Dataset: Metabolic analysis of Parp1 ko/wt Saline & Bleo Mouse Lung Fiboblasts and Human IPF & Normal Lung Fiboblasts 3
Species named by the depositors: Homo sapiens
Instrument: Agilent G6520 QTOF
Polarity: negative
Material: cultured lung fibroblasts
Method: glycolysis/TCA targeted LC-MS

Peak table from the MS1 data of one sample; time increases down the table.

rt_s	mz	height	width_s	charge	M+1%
1876	305.245	5.5e2	16	-	-
1877	1045.999	6.6e2	11	-	-
1877	138.016	5.2e2	8	-	-
1877	599.099	5.1e2	9	-	-
1878	345.086	1.0e3	42	-	-
1878	195.810	5.3e2	37	-	-
1880	417.072	9.4e2	66	-	-
1880	724.490	6.6e2	19	-	-
1881	121.031	9.9e2	15	-	-
1881	707.995	5.1e2	30	-	-
1881	192.954	4.8e2	20	-	-
1882	209.066	6.8e2	15	-	-
1882	277.048	6.6e2	12	-	-
1882	242.215	5.0e2	13	-	-
1883	299.197	6.2e2	7	-	-
1883	724.990	4.8e2	10	-	-
1884	269.247	8.0e2	25	-	-
1884	276.048	5.8e2	63	-	-
1885	152.932	7.7e2	6	-	-
1886	1008.004	1.0e3	23	1	38
1886	183.004	5.0e2	7	-	-
1887	130.086	9.7e2	13	-	-
1887	608.101	6.5e2	35	-	-
1888	250.036	8.0e2	13	-	-
1889	225.079	6.4e2	8	-	-
1890	195.029	8.2e2	10	-	-
1890	249.972	5.7e2	13	-	-
1890	249.155	5.6e2	8	-	-
1890	94.924	5.3e2	12	-	-
1891	197.807	7.6e2	26	-	-
1891	174.952	5.4e2	10	-	-
1892	271.156	7.6e2	21	-	-
1893	305.020	9.4e2	4	-	-
1893	269.244	8.2e2	11	-	-
1893	437.101	5.2e2	27	-	-
1894	325.019	8.3e2	8	-	-
1895	828.987	8.9e2	28	-	-
1895	211.065	6.0e2	9	-	-
1896	183.005	8.3e2	8	-	-
1896	347.009	7.8e2	41	-	-
